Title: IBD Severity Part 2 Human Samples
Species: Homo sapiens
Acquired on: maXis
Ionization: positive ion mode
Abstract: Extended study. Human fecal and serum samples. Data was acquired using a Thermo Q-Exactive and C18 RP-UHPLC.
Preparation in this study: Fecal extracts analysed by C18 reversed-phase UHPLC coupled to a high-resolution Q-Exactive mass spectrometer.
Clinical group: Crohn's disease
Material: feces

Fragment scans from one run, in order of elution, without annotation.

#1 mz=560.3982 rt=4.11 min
560.3926 / 100 | 558.3129 / 4 | 288.9228 / 4 | 264.1397 / 4 | 263.1357 / 22 | 200.0465 / 5 | 185.1306 / 6 | 136.0771 / 5

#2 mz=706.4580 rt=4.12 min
706.4531 / 100 | 644.0118 / 1

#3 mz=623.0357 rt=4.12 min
623.0319 / 100 | 558.0162 / 26 | 540.0050 / 74 | 477.9898 / 28 | 465.2266 / 20 | 464.2168 / 17 | 455.9859 / 11 | 393.9709 / 11 | 374.1786 / 13 | 373.1755 / 59

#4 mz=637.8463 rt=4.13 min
636.2838 / 40 | 635.2825 / 100 | 615.2763 / 6 | 593.3303 / 6 | 591.3126 / 16 | 513.2242 / 6 | 512.2094 / 18 | 387.1282 / 11 | 284.1980 / 5 | 86.0930 / 5

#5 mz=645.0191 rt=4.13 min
645.0179 / 100 | 636.2699 / 29 | 635.2858 / 41 | 630.2744 / 41 | 629.2593 / 29 | 614.3036 / 62 | 613.2981 / 81 | 592.3318 / 37 | 591.3229 / 40 | 166.0814 / 30

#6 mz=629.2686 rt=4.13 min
629.2634 / 100 | 622.0289 / 22 | 524.2041 / 16 | 507.1983 / 19 | 506.1948 / 58 | 505.1889 / 13 | 401.1346 / 13 | 400.1319 / 12 | 399.1212 / 41 | 343.1667 / 15

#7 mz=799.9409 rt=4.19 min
799.9396 / 5 | 691.8752 / 7 | 644.0069 / 5 | 584.3528 / 5 | 583.3574 / 7 | 357.1768 / 6 | 288.1544 / 13 | 284.1993 / 5 | 218.1196 / 12 | 217.1183 / 100

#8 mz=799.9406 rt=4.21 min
791.4365 / 5 | 790.9375 / 6 | 696.4317 / 6 | 644.0087 / 5 | 583.3497 / 6 | 470.2602 / 5 | 357.1782 / 5 | 288.1548 / 12 | 218.1201 / 6 | 217.1169 / 100

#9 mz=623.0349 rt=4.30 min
623.0310 / 100 | 558.0176 / 26 | 541.0100 / 11 | 540.0058 / 88 | 477.9880 / 25 | 475.9936 / 9 | 455.9869 / 14 | 413.9737 / 9 | 393.9714 / 15 | 373.1739 / 8

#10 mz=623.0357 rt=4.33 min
623.0317 / 92 | 558.0178 / 35 | 541.0103 / 15 | 540.0058 / 100 | 477.9875 / 36 | 475.9950 / 21 | 455.9879 / 20 | 415.9718 / 11 | 413.9761 / 15 | 393.9695 / 18

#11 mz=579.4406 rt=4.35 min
579.4368 / 100 | 500.4257 / 4 | 429.2245 / 4 | 324.9008 / 6 | 137.0452 / 4

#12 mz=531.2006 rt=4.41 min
531.1938 / 15 | 411.2414 / 5 | 343.0626 / 5 | 211.1294 / 6 | 156.0742 / 5 | 144.9361 / 13 | 142.9361 / 100 | 137.0947 / 5 | 137.0620 / 5 | 135.0787 / 5

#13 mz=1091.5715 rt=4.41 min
600.3875 / 11 | 599.3950 / 20 | 581.3785 / 11 | 441.3720 / 26 | 424.3655 / 29 | 423.3620 / 100 | 405.3510 / 12 | 339.0906 / 10 | 321.0851 / 9 | 163.0594 / 24

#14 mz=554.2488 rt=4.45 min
554.2446 / 100 | 536.2353 / 11 | 502.2621 / 4 | 470.9347 / 5 | 430.8730 / 4 | 417.0010 / 4 | 413.2674 / 3 | 380.6618 / 4 | 309.1306 / 4 | 147.1146 / 3

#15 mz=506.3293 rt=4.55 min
506.3284 / 100 | 335.0270 / 37 | 279.0370 / 16 | 277.1806 / 5 | 261.0284 / 16 | 233.1486 / 5 | 207.0316 / 6 | 149.1302 / 7 | 133.0981 / 7 | 86.0932 / 6

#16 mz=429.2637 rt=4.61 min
429.2617 / 100 | 427.2174 / 3 | 409.1982 / 4 | 371.2571 / 5 | 355.2570 / 3 | 354.2551 / 3 | 353.2432 / 3 | 335.2382 / 3 | 147.1147 / 4 | 119.0850 / 3

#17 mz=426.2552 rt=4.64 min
408.2534 / 10 | 407.2802 / 18 | 390.2733 / 10 | 389.2672 / 52 | 372.2639 / 44 | 371.2582 / 92 | 354.2491 / 31 | 353.2459 / 100 | 335.2344 / 23 | 227.1442 / 10

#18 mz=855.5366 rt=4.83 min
855.5298 / 100 | 651.4185 / 1 | 606.3530 / 2 | 483.2619 / 4 | 465.2652 / 2 | 453.2589 / 2 | 449.2722 / 1 | 448.2770 / 9 | 447.2719 / 43 | 355.2620 / 2

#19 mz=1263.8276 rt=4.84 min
861.5528 / 3 | 860.5334 / 1 | 859.5330 / 1 | 858.5357 / 4 | 857.5331 / 16 | 856.5317 / 49 | 856.0377 / 2 | 855.5311 / 100 | 855.4067 / 1 | 854.5638 / 1

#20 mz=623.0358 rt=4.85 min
623.0313 / 100 | 558.0173 / 22 | 541.0098 / 7 | 540.0060 / 75 | 477.9892 / 23 | 475.9930 / 10 | 455.9850 / 10 | 415.9761 / 10 | 413.9777 / 5 | 393.9725 / 9

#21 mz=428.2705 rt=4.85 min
374.2735 / 10 | 373.2729 / 38 | 371.2577 / 20 | 356.2661 / 23 | 355.2613 / 100 | 354.2490 / 16 | 353.2466 / 21 | 337.2519 / 9 | 247.1684 / 19 | 245.1519 / 12

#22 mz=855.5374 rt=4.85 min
855.5291 / 100 | 853.5178 / 9 | 483.2623 / 5 | 465.2651 / 3 | 449.2934 / 4 | 448.2691 / 15 | 447.2720 / 42 | 432.2803 / 4 | 425.6746 / 3 | 355.2609 / 7

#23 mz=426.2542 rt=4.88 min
426.2506 / 10 | 408.2430 / 12 | 372.2609 / 12 | 371.2579 / 42 | 354.2495 / 28 | 353.2470 / 100 | 335.2361 / 41 | 317.2255 / 11 | 271.1688 / 12 | 245.1531 / 11

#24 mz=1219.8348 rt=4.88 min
815.5596 / 15 | 814.5554 / 51 | 813.5519 / 100 | 795.5410 / 10 | 407.2787 / 7 | 390.2718 / 11 | 389.2686 / 47 | 371.2580 / 8 | 354.2503 / 5 | 353.2473 / 17

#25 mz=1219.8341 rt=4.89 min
815.5594 / 15 | 814.5550 / 52 | 813.5518 / 100 | 795.5414 / 8 | 408.2822 / 5 | 407.2792 / 21 | 390.2714 / 11 | 389.2684 / 43 | 371.2579 / 8 | 353.2476 / 16

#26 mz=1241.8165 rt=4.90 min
837.5402 / 14 | 836.5375 / 49 | 835.5338 / 100 | 833.0264 / 4 | 832.5254 / 4 | 629.8907 / 6 | 629.3888 / 7 | 447.2705 / 4 | 430.2643 / 9 | 429.2610 / 39

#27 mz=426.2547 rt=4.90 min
417.2471 / 12 | 408.2404 / 13 | 399.2356 / 10 | 389.2675 / 12 | 372.2607 / 10 | 371.2571 / 43 | 354.2501 / 29 | 353.2467 / 100 | 335.2365 / 38 | 245.1525 / 12

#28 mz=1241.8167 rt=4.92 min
838.5423 / 3 | 837.5387 / 14 | 836.5355 / 53 | 835.5327 / 100 | 629.8879 / 5 | 629.3879 / 8 | 447.2710 / 4 | 430.2645 / 12 | 429.2609 / 49 | 424.3072 / 3

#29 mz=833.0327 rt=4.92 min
630.3911 / 5 | 629.8895 / 11 | 629.3879 / 14 | 447.2713 / 10 | 431.2689 / 3 | 430.2639 / 21 | 429.2606 / 100 | 424.3050 / 7 | 407.2798 / 6 | 389.2690 / 4

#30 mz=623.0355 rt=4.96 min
623.0310 / 99 | 558.0160 / 34 | 541.0085 / 8 | 540.0054 / 100 | 477.9892 / 34 | 475.9916 / 19 | 455.9875 / 19 | 415.9716 / 14 | 413.9754 / 8 | 393.9708 / 17

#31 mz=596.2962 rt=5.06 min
596.2902 / 100 | 594.3370 / 38 | 578.2737 / 6 | 576.3304 / 9 | 495.3425 / 6 | 413.2726 / 4 | 284.1248 / 5 | 188.1044 / 4 | 182.0386 / 4 | 124.0791 / 4

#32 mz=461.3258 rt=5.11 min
461.3226 / 100 | 459.3139 / 6 | 234.9614 / 5 | 107.0846 / 5

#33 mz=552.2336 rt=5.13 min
529.2161 / 31 | 512.2082 / 35 | 511.2024 / 77 | 494.1985 / 27 | 493.1921 / 98 | 431.2444 / 44 | 414.2391 / 39 | 413.2346 / 100 | 396.2291 / 21 | 395.2276 / 60

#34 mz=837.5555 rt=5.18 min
449.2874 / 7 | 433.2837 / 3 | 432.2800 / 22 | 431.2765 / 100 | 430.2634 / 8 | 429.2607 / 28 | 426.3208 / 7 | 374.2761 / 6 | 373.2741 / 16 | 355.2627 / 10

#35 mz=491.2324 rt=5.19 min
483.2634 / 19 | 466.2532 / 23 | 465.2521 / 100 | 448.2450 / 18 | 447.2406 / 95 | 432.2781 / 16 | 431.2740 / 29 | 430.2312 / 10 | 429.2302 / 19 | 411.2180 / 18

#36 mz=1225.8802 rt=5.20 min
819.5904 / 19 | 818.5876 / 72 | 817.5847 / 100 | 800.5775 / 9 | 799.5737 / 17 | 781.5637 / 4 | 391.2843 / 7 | 374.2773 / 13 | 373.2738 / 49 | 355.2630 / 12

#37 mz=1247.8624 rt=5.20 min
855.5304 / 5 | 841.5721 / 13 | 840.5695 / 52 | 839.5661 / 100 | 818.5872 / 9 | 817.5833 / 7 | 632.9136 / 5 | 632.4129 / 6 | 432.2805 / 6 | 431.2768 / 24

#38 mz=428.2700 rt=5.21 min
411.2206 / 2 | 373.2742 / 9 | 357.2689 / 3 | 356.2661 / 25 | 355.2631 / 100 | 337.2530 / 4 | 319.2412 / 2 | 245.1524 / 5 | 213.1635 / 3 | 159.1166 / 2

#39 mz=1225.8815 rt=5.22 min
819.5908 / 21 | 818.5881 / 77 | 817.5850 / 100 | 800.5771 / 9 | 799.5737 / 17 | 781.5640 / 4 | 391.2846 / 7 | 374.2772 / 11 | 373.2739 / 46 | 355.2632 / 11

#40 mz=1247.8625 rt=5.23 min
855.5312 / 5 | 841.5728 / 14 | 840.5699 / 52 | 839.5666 / 100 | 818.5884 / 8 | 817.5851 / 8 | 632.9144 / 4 | 632.4130 / 5 | 432.2811 / 5 | 431.2772 / 20

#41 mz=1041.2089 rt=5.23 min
856.5356 / 25 | 855.5323 / 49 | 837.5608 / 34 | 837.0589 / 56 | 836.5571 / 61 | 818.5880 / 22 | 817.5842 / 45 | 633.4165 / 31 | 632.9141 / 77 | 632.4122 / 100

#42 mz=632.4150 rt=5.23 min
632.4119 / 7 | 623.4081 / 5 | 465.2519 / 13 | 447.2419 / 7 | 437.2735 / 9 | 428.2690 / 8 | 374.2771 / 13 | 373.2740 / 44 | 356.2660 / 29 | 355.2629 / 100

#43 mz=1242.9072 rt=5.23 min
855.5312 / 9 | 840.5702 / 32 | 839.5669 / 100 | 835.6141 / 8 | 834.6112 / 15 | 818.5883 / 18 | 817.5850 / 34 | 632.4131 / 10 | 431.2775 / 20 | 426.3220 / 17

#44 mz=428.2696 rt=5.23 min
411.2227 / 2 | 374.2776 / 2 | 373.2743 / 10 | 357.2706 / 3 | 356.2665 / 27 | 355.2631 / 100 | 337.2520 / 4 | 245.1535 / 5 | 213.1620 / 3 | 159.1154 / 2

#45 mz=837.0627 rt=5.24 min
818.5873 / 5 | 817.5835 / 9 | 632.9144 / 10 | 632.4127 / 14 | 449.2878 / 6 | 432.2805 / 21 | 431.2772 / 100 | 426.3214 / 17 | 373.2739 / 13 | 355.2632 / 5

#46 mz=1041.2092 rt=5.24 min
856.5342 / 24 | 855.5308 / 47 | 837.5610 / 28 | 837.0600 / 48 | 836.5571 / 51 | 818.5880 / 21 | 817.5844 / 46 | 633.4163 / 30 | 632.9150 / 81 | 632.4130 / 100

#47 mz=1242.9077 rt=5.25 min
855.5311 / 9 | 840.5698 / 34 | 839.5664 / 100 | 835.6137 / 8 | 834.6116 / 13 | 818.5874 / 17 | 817.5844 / 32 | 632.4140 / 9 | 431.2776 / 20 | 426.3217 / 17

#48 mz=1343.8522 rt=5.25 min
1248.8580 / 1 | 1247.8556 / 1 | 842.5770 / 3 | 841.5725 / 14 | 840.5694 / 51 | 839.5663 / 100 | 431.2768 / 2

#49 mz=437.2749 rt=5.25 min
435.2865 / 9 | 434.2831 / 35 | 428.1978 / 15 | 427.1926 / 16 | 410.1950 / 16 | 409.1826 / 19 | 356.2683 / 30 | 355.2651 / 100 | 337.2601 / 10 | 161.1292 / 8

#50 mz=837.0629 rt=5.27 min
817.5831 / 10 | 632.9138 / 8 | 632.4119 / 10 | 449.2873 / 6 | 432.2805 / 21 | 431.2770 / 100 | 427.3244 / 6 | 426.3214 / 18 | 373.2740 / 15 | 355.2629 / 7

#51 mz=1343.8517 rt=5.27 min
1247.8553 / 1 | 842.5769 / 3 | 841.5723 / 14 | 840.5673 / 50 | 839.5641 / 100 | 432.2817 / 1 | 431.2786 / 3

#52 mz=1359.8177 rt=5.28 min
1265.8203 / 10 | 1264.8323 / 15 | 1263.8208 / 26 | 954.6014 / 4 | 913.4835 / 5 | 858.5443 / 5 | 857.5379 / 17 | 856.5369 / 60 | 855.5282 / 100 | 839.5825 / 4

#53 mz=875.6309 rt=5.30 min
506.2838 / 12 | 488.2698 / 13 | 472.3010 / 57 | 432.3131 / 27 | 431.3166 / 94 | 414.3072 / 37 | 413.3046 / 100 | 395.2940 / 11 | 373.2695 / 24 | 355.2627 / 42

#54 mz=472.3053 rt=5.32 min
472.3034 / 100 | 465.2462 / 5 | 454.2959 / 10 | 432.2790 / 7 | 431.2789 / 19 | 415.3083 / 3 | 399.3295 / 4 | 355.2612 / 6 | 98.0198 / 3 | 95.0830 / 3

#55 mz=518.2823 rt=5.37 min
468.2723 / 27 | 467.2680 / 93 | 450.2594 / 20 | 449.2561 / 71 | 433.2543 / 10 | 432.2502 / 27 | 431.2452 / 100 | 413.2363 / 52 | 395.2248 / 21 | 180.1013 / 10

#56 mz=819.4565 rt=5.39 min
819.4504 / 100 | 802.1698 / 4 | 787.3113 / 4 | 431.2814 / 8 | 373.2740 / 3 | 367.2481 / 7 | 361.0755 / 5 | 356.2662 / 4 | 355.2653 / 11 | 179.0833 / 4

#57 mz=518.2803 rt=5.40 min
475.3404 / 20 | 468.2718 / 21 | 467.2692 / 100 | 450.2633 / 20 | 449.2578 / 64 | 432.2480 / 19 | 431.2454 / 92 | 413.2312 / 28 | 395.2271 / 20 | 180.0968 / 17

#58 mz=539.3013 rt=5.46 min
460.3485 / 27 | 459.3450 / 100 | 442.3425 / 7 | 441.3285 / 18 | 418.1967 / 7 | 417.2067 / 9 | 416.1894 / 13 | 402.1838 / 6 | 358.1930 / 10 | 142.9370 / 21

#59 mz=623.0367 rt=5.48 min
623.0320 / 100 | 558.0168 / 25 | 540.0062 / 83 | 477.9880 / 32 | 475.9937 / 21 | 455.9844 / 13 | 415.9714 / 13 | 413.9773 / 12 | 393.9680 / 16 | 331.9525 / 7

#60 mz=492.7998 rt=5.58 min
490.3223 / 11 | 447.2473 / 16 | 435.2504 / 12 | 429.2341 / 11 | 391.2822 / 9 | 374.2742 / 9 | 373.2722 / 52 | 356.2666 / 19 | 355.2618 / 100 | 337.2535 / 33

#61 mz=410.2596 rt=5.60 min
392.2472 / 9 | 374.2776 / 12 | 373.2737 / 35 | 357.2763 / 10 | 356.2666 / 29 | 355.2624 / 100 | 338.2565 / 14 | 337.2517 / 39 | 319.2430 / 8 | 247.1702 / 6

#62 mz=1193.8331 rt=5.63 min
805.5481 / 6 | 804.5473 / 20 | 803.5427 / 35 | 801.0360 / 6 | 614.4012 / 6 | 431.2769 / 4 | 415.2726 / 5 | 414.2696 / 23 | 413.2661 / 100 | 357.2796 / 4

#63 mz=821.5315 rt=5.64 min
821.5221 / 32 | 467.2661 / 11 | 466.2571 / 5 | 465.2511 / 47 | 449.2480 / 8 | 448.2454 / 30 | 447.2415 / 100 | 431.2699 / 15 | 430.2337 / 8 | 429.2304 / 32

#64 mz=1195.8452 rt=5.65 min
806.5583 / 3 | 805.5570 / 7 | 804.5549 / 11 | 803.5438 / 32 | 800.5409 / 3 | 431.2729 / 4 | 415.2762 / 10 | 414.2708 / 20 | 413.2661 / 100 | 358.2795 / 2

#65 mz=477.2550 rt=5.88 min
468.2750 / 7 | 467.2658 / 13 | 450.2591 / 28 | 449.2574 / 100 | 432.2520 / 19 | 431.2467 / 84 | 414.2383 / 9 | 413.2364 / 28 | 396.2290 / 7 | 395.2260 / 19

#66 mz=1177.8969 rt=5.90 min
787.6009 / 5 | 786.5967 / 17 | 785.5938 / 32 | 749.5730 / 7 | 393.2995 / 12 | 376.2925 / 13 | 375.2891 / 50 | 359.2852 / 5 | 358.2818 / 35 | 357.2788 / 100

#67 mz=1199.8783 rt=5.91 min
809.5831 / 14 | 808.5794 / 54 | 807.5757 / 100 | 805.0685 / 9 | 804.5669 / 9 | 611.9297 / 7 | 611.4283 / 10 | 433.2925 / 7 | 416.2859 / 8 | 415.2820 / 36

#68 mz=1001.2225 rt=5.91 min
805.5608 / 30 | 805.0690 / 44 | 804.5672 / 46 | 796.0641 / 30 | 795.5618 / 34 | 611.9295 / 65 | 611.4291 / 76 | 415.2818 / 27 | 358.2821 / 28 | 357.2791 / 100

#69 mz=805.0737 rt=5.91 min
788.5225 / 4 | 787.5196 / 6 | 434.2957 / 5 | 433.2923 / 23 | 417.2881 / 3 | 416.2854 / 20 | 415.2819 / 100 | 375.2889 / 4 | 358.2821 / 19 | 357.2786 / 74

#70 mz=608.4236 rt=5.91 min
467.2688 / 7 | 450.2617 / 9 | 449.2578 / 32 | 432.2501 / 3 | 431.2492 / 10 | 415.2837 / 3 | 359.2850 / 3 | 358.2819 / 25 | 357.2781 / 100 | 275.2014 / 3

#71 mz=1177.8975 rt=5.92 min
787.6010 / 6 | 786.5970 / 21 | 785.5938 / 39 | 749.5728 / 7 | 393.2995 / 12 | 376.2926 / 13 | 375.2891 / 50 | 359.2848 / 5 | 358.2819 / 36 | 357.2787 / 100

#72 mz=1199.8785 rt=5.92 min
809.5820 / 4 | 808.5797 / 16 | 807.5758 / 31 | 611.9294 / 7 | 611.4282 / 9 | 434.2962 / 6 | 433.2926 / 21 | 416.2853 / 26 | 415.2820 / 100 | 357.2794 / 10

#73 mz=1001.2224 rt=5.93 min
805.5621 / 28 | 805.0676 / 35 | 804.5663 / 41 | 796.0648 / 29 | 795.5603 / 27 | 611.9302 / 42 | 611.4283 / 56 | 415.2830 / 25 | 358.2818 / 27 | 357.2791 / 100

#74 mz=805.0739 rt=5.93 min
788.5242 / 3 | 787.5179 / 5 | 434.2953 / 4 | 433.2922 / 21 | 417.2874 / 2 | 416.2850 / 20 | 415.2816 / 100 | 375.2891 / 3 | 358.2820 / 16 | 357.2783 / 60

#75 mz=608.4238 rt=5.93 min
467.2691 / 6 | 450.2618 / 9 | 449.2578 / 28 | 432.2506 / 3 | 431.2469 / 12 | 415.2787 / 4 | 359.2847 / 3 | 358.2819 / 25 | 357.2783 / 100 | 339.2678 / 2

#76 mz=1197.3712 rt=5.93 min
809.5844 / 9 | 808.5798 / 44 | 807.5762 / 100 | 805.0710 / 12 | 804.5659 / 11 | 611.9306 / 9 | 611.4290 / 11 | 433.2932 / 8 | 416.2853 / 9 | 415.2820 / 37

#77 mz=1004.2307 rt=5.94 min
805.5624 / 30 | 805.0689 / 38 | 804.5641 / 30 | 796.0646 / 30 | 612.4307 / 27 | 611.9296 / 51 | 611.4280 / 70 | 415.2821 / 30 | 358.2813 / 27 | 357.2782 / 100

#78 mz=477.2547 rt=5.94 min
467.2692 / 12 | 451.2621 / 5 | 450.2618 / 32 | 449.2572 / 100 | 432.2494 / 22 | 431.2469 / 76 | 414.2403 / 10 | 413.2357 / 35 | 396.2258 / 6 | 395.2258 / 23

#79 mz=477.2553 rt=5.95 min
467.2674 / 15 | 450.2596 / 25 | 449.2571 / 100 | 433.2495 / 7 | 432.2490 / 23 | 431.2463 / 93 | 414.2405 / 7 | 413.2357 / 32 | 396.2298 / 7 | 395.2261 / 21

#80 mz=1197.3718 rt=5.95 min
809.5828 / 10 | 808.5801 / 46 | 807.5752 / 100 | 805.0669 / 10 | 804.5673 / 10 | 611.9293 / 9 | 611.4278 / 12 | 433.2924 / 10 | 416.2854 / 8 | 415.2816 / 40

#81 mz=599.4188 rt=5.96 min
468.2734 / 6 | 467.2661 / 8 | 450.2582 / 6 | 449.2591 / 39 | 431.2474 / 11 | 416.2873 / 9 | 415.2836 / 42 | 358.2821 / 32 | 357.2783 / 100 | 339.2719 / 7

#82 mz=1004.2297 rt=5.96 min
805.5400 / 21 | 805.0683 / 29 | 804.5647 / 26 | 796.0588 / 25 | 612.4317 / 24 | 611.9304 / 49 | 611.4271 / 67 | 415.2812 / 30 | 358.2814 / 21 | 357.2787 / 100

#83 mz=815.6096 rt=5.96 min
415.2813 / 14 | 405.3026 / 5 | 388.2936 / 14 | 387.2888 / 76 | 371.2831 / 5 | 370.2803 / 28 | 369.2779 / 100 | 358.2801 / 24 | 357.2799 / 43 | 337.2521 / 12

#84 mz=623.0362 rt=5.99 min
623.0316 / 100 | 558.0151 / 23 | 540.0047 / 94 | 477.9902 / 28 | 475.9928 / 18 | 455.9857 / 13 | 415.9728 / 14 | 413.9779 / 10 | 393.9704 / 13 | 331.9539 / 10

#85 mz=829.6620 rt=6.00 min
420.3611 / 8 | 419.3509 / 11 | 402.3411 / 37 | 401.3419 / 100 | 384.3277 / 12 | 383.3275 / 17 | 358.2846 / 8 | 357.2782 / 28 | 299.2562 / 7 | 230.2006 / 7

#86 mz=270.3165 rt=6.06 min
270.3156 / 100 | 187.2248 / 7 | 186.2216 / 63 | 184.2036 / 8 | 129.0755 / 5 | 102.1265 / 10 | 95.0877 / 4

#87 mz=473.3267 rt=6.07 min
473.3251 / 100 | 471.3095 / 43 | 467.2649 / 7 | 449.2597 / 23 | 448.2385 / 8 | 447.2380 / 22 | 431.2439 / 15 | 413.2514 / 8 | 306.2776 / 80 | 114.0560 / 4

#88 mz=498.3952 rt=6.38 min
421.0034 / 5 | 314.2785 / 10 | 313.2716 / 22 | 308.9960 / 5 | 185.0692 / 6 | 184.0729 / 100 | 95.0867 / 6 | 88.0411 / 6 | 83.0856 / 6

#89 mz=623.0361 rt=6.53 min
623.0307 / 100 | 558.0143 / 28 | 541.0078 / 10 | 540.0058 / 83 | 477.9890 / 29 | 475.9929 / 16 | 455.9915 / 11 | 415.9769 / 12 | 393.9700 / 10 | 351.9591 / 7

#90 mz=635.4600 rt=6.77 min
635.4566 / 8 | 374.2287 / 3 | 373.2250 / 8 | 356.2182 / 19 | 355.2151 / 100 | 338.2067 / 14 | 337.2050 / 53 | 319.1921 / 3 | 261.0992 / 3 | 243.0911 / 4

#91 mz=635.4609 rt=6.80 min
635.4573 / 12 | 373.2295 / 12 | 357.2172 / 8 | 356.2172 / 17 | 355.2148 / 100 | 343.2195 / 8 | 339.1565 / 5 | 338.2085 / 14 | 337.2047 / 71 | 335.1340 / 7

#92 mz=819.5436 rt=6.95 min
819.5385 / 100 | 817.5118 / 1 | 762.5314 / 2 | 761.5402 / 1 | 744.5341 / 3 | 743.5233 / 2 | 717.6663 / 1 | 400.2407 / 1 | 356.2633 / 1 | 355.2614 / 1

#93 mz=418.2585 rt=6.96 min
411.2264 / 11 | 409.7502 / 9 | 409.2507 / 16 | 400.7448 / 11 | 400.2429 / 11 | 371.2572 / 16 | 356.2654 / 16 | 355.2622 / 100 | 353.2452 / 27 | 335.2370 / 12

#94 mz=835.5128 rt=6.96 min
835.5056 / 100 | 474.2321 / 5 | 447.2389 / 5 | 414.2989 / 5

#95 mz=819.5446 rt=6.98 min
819.5393 / 100 | 763.5370 / 1 | 762.5383 / 1 | 745.5261 / 1 | 744.5282 / 2 | 743.5299 / 2 | 371.2586 / 1 | 355.2612 / 1 | 354.2535 / 1 | 353.2472 / 1

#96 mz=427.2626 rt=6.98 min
418.2568 / 12 | 409.2383 / 13 | 400.2426 / 12 | 391.2428 / 13 | 371.2593 / 16 | 367.2862 / 20 | 355.2635 / 77 | 353.2500 / 19 | 144.1025 / 12 | 85.0277 / 100

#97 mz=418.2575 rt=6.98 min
411.2236 / 10 | 409.2503 / 16 | 409.2036 / 16 | 400.7442 / 10 | 400.2419 / 22 | 391.2375 / 12 | 356.2662 / 27 | 355.2621 / 100 | 353.2487 / 18 | 335.2377 / 11

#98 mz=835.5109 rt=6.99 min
641.9341 / 100

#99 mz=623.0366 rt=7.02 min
623.0323 / 100 | 558.0176 / 30 | 541.0089 / 12 | 540.0062 / 88 | 477.9894 / 29 | 475.9919 / 20 | 455.9888 / 16 | 415.9724 / 12 | 413.9738 / 12 | 393.9708 / 15

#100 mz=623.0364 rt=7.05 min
623.0323 / 100 | 558.0181 / 26 | 540.0062 / 90 | 477.9878 / 28 | 475.9942 / 19 | 455.9863 / 14 | 415.9718 / 10 | 413.9751 / 11 | 393.9707 / 15 | 351.9588 / 7

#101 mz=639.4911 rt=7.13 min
639.4863 / 27 | 376.2454 / 9 | 375.2413 / 50 | 358.2334 / 23 | 357.2307 / 100 | 341.2255 / 3 | 340.2236 / 14 | 339.2202 / 69 | 322.2148 / 3 | 321.2096 / 13

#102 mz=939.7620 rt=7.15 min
643.4809 / 1 | 642.4949 / 1 | 641.4938 / 9 | 640.4911 / 41 | 639.4877 / 100 | 375.2416 / 2 | 357.2312 / 4 | 345.2372 / 12 | 339.2214 / 2

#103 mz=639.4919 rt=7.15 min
639.4857 / 26 | 376.2460 / 10 | 375.2414 / 48 | 358.2340 / 22 | 357.2304 / 100 | 345.2389 / 2 | 340.2233 / 16 | 339.2205 / 73 | 322.2134 / 2 | 321.2094 / 14

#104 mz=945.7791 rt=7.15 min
645.5020 / 4 | 644.4852 / 2 | 643.4821 / 5 | 642.4965 / 4 | 641.4936 / 13 | 640.4904 / 10 | 639.4861 / 3 | 347.2426 / 3 | 346.2404 / 19 | 345.2371 / 100

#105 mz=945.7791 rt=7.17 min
645.5021 / 4 | 644.4851 / 3 | 643.4808 / 6 | 642.4947 / 5 | 641.4939 / 21 | 640.4909 / 16 | 639.4861 / 6 | 347.2432 / 2 | 346.2402 / 20 | 345.2368 / 100

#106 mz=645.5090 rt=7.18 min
361.2248 / 1 | 348.2753 / 2 | 347.2741 / 19 | 346.2710 / 100 | 345.2367 / 20 | 324.2905 / 1 | 323.2565 / 1

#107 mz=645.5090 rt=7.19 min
361.2233 / 2 | 348.2786 / 2 | 347.2743 / 18 | 346.2708 / 100 | 345.2372 / 33 | 343.2123 / 2 | 323.2559 / 1

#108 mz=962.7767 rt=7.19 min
668.4907 / 3 | 667.4879 / 14 | 664.5058 / 9 | 663.5045 / 39 | 662.5016 / 100 | 661.4689 / 49 | 640.4900 / 9 | 639.4889 / 20 | 357.2344 / 4 | 345.2377 / 11

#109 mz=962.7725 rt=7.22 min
667.4827 / 21 | 664.5049 / 9 | 663.5064 / 34 | 662.5005 / 100 | 661.4697 / 84 | 659.4575 / 6 | 641.5051 / 4 | 640.4883 / 11 | 639.4897 / 26 | 345.2368 / 18

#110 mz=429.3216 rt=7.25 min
376.2448 / 4 | 357.2305 / 13 | 340.2220 / 18 | 339.2208 / 31 | 321.2117 / 13 | 317.1748 / 5 | 166.0855 / 25 | 149.0579 / 6 | 121.0811 / 11 | 120.0791 / 100

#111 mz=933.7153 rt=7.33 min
639.4518 / 1 | 638.4651 / 1 | 637.4626 / 9 | 636.4598 / 40 | 635.4563 / 100 | 373.2255 / 2 | 355.2151 / 2 | 343.2217 / 25

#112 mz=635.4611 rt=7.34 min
635.4570 / 44 | 374.2296 / 13 | 373.2261 / 63 | 357.2212 / 3 | 356.2180 / 18 | 355.2152 / 100 | 343.2216 / 3 | 338.2095 / 6 | 337.2046 / 36 | 321.2418 / 2

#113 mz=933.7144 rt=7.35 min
641.4711 / 1 | 639.4551 / 1 | 638.4659 / 2 | 637.4607 / 9 | 636.4598 / 37 | 635.4561 / 100 | 373.2265 / 2 | 355.2159 / 2 | 343.2213 / 23 | 337.2033 / 1

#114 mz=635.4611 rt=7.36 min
635.4566 / 32 | 374.2284 / 12 | 373.2259 / 64 | 357.2148 / 2 | 356.2192 / 16 | 355.2153 / 100 | 343.2221 / 3 | 338.2100 / 8 | 337.2049 / 43 | 321.2437 / 3

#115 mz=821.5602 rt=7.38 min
821.5541 / 100 | 746.5393 / 1 | 729.5352 / 1 | 728.5336 / 1 | 727.5273 / 1 | 710.5203 / 1 | 373.2747 / 2 | 357.2710 / 1 | 356.2666 / 3 | 355.2627 / 7

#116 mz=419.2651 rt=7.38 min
419.2624 / 7 | 411.2206 / 6 | 410.2570 / 4 | 357.2698 / 5 | 356.2646 / 29 | 355.2630 / 100 | 355.2162 / 3 | 319.2392 / 3 | 245.1525 / 3 | 199.1479 / 3

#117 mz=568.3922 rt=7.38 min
483.2636 / 11 | 466.2571 / 12 | 465.2527 / 50 | 447.2418 / 35 | 420.2651 / 22 | 419.7636 / 69 | 419.2631 / 100 | 410.2578 / 25 | 356.2672 / 29 | 355.2637 / 91

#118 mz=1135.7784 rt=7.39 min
844.5445 / 3 | 843.5345 / 15 | 841.5250 / 2 | 840.5226 / 4 | 839.5304 / 17 | 839.4378 / 1 | 838.5242 / 46 | 837.5192 / 100 | 837.4161 / 2 | 781.5508 / 2
